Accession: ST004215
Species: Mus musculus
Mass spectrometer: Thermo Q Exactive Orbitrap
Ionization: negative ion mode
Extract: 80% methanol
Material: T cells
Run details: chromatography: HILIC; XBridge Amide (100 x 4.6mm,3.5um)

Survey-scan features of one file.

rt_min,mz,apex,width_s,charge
4.04,124.0368,4.8e4,69,-
4.04,198.1498,4.6e4,178,-
4.07,130.1268,1.4e5,42,-
4.07,115.0596,5.6e4,18,-
4.07,170.0822,5.5e4,34,-
4.07,129.2098,5.4e4,35,-
4.07,761.5210,4.9e4,18,-
4.07,116.1051,4.8e4,63,-
4.07,748.5339,3.5e4,25,-
4.10,120.8909,4.0e5,18,-
4.10,130.2432,3.0e5,15,-
4.10,121.0442,2.9e5,24,-
4.10,89.1129,2.6e5,12,-
4.10,199.0975,1.8e5,44,-
4.10,88.9359,1.4e5,13,-
4.10,121.0167,1.4e5,25,-
4.10,120.7508,1.0e5,13,-
4.10,116.2030,9.1e4,42,-
4.10,130.0953,8.5e4,89,-
4.10,356.1035,8.2e4,29,-
4.10,121.3100,8.0e4,10,-
4.10,131.2288,6.2e4,13,-
4.10,745.5599,5.0e4,17,-
4.10,122.0690,4.1e4,52,-
4.10,198.1132,3.7e4,8,-
4.12,116.0671,9.9e4,17,-
4.12,89.0338,7.3e4,33,-
4.12,89.0438,4.5e4,104,-
4.15,189.0768,4.8e4,107,-
4.15,111.0089,4.6e4,22,-
4.15,131.1115,3.9e4,25,-
4.15,150.0309,3.5e4,23,-
4.18,130.0510,3.3e5,32,-
4.18,146.0459,1.1e5,33,-
4.18,181.0507,8.0e4,22,-
4.18,89.9960,5.3e4,17,-
4.18,129.0507,5.2e4,46,-
4.18,180.0666,5.0e4,68,-
4.18,177.1132,4.8e4,37,-
4.18,231.1235,4.7e4,10,-
4.18,229.0481,4.4e4,39,-
4.18,124.0038,4.1e4,90,-
4.18,123.0198,4.0e4,114,-
4.18,78.9861,3.4e4,8,-
4.21,121.0353,4.5e5,44,-
4.21,204.0358,8.3e4,44,-
4.21,131.0926,7.7e4,12,-
4.21,126.0197,6.6e4,47,-
4.21,190.0509,5.8e4,15,-
4.21,195.1025,5.8e4,37,-
4.21,786.5330,5.2e4,12,-
4.21,249.1348,5.2e4,20,-
4.21,723.5193,4.9e4,25,-
4.21,159.0298,4.6e4,116,-
4.21,157.0982,4.5e4,49,-
4.21,94.9719,3.9e4,32,-
4.21,145.0618,3.7e4,29,-
4.21,116.0380,3.7e4,39,-
4.21,138.0309,3.4e4,13,-
4.23,121.0143,3.1e5,39,-
4.23,88.9372,1.1e5,36,-
4.23,89.0150,7.4e4,57,-
4.23,202.1084,6.3e4,29,-
4.23,299.1499,5.6e4,24,-
4.23,143.9914,5.0e4,30,-
4.23,161.0819,4.9e4,34,-
4.23,767.5486,4.4e4,14,-
4.23,173.0930,3.9e4,48,-
4.23,195.0876,3.4e4,15,-
4.26,130.0827,3.6e5,45,-
4.26,162.9398,1.3e5,24,-
4.26,89.0470,1.2e5,50,-
4.26,142.0257,8.1e4,44,-
4.26,135.9210,7.4e4,25,-
4.26,127.0011,5.4e4,46,-
4.26,267.2327,5.3e4,53,-
4.26,159.0775,4.0e4,31,-
4.29,120.0383,2.8e5,24,-
4.29,116.0674,9.0e4,37,-
4.29,133.0755,7.5e4,41,-
4.29,237.1341,4.3e4,42,-
4.29,770.6714,3.9e4,17,-
4.29,708.6537,3.9e4,15,-
4.29,260.1123,3.7e4,8,-
4.32,91.0554,5.2e4,52,-
4.32,170.0457,2.8e4,14,-
4.35,199.8049,3.3e5,9,-
4.35,101.0607,2.5e5,68,-
4.35,121.0379,1.8e5,25,-
4.35,206.0069,9.5e4,24,-
4.35,214.1447,8.7e4,36,-
4.35,131.0662,8.6e4,42,-
4.35,160.8419,7.6e4,7,-
4.35,221.9808,7.5e4,27,-
4.35,201.8020,7.5e4,10,-
4.35,205.0728,6.4e4,99,-
4.35,190.0720,5.4e4,52,-
4.35,152.0022,5.2e4,73,-
4.35,213.0752,2.9e4,26,-
4.38,120.9944,4.3e5,12,-
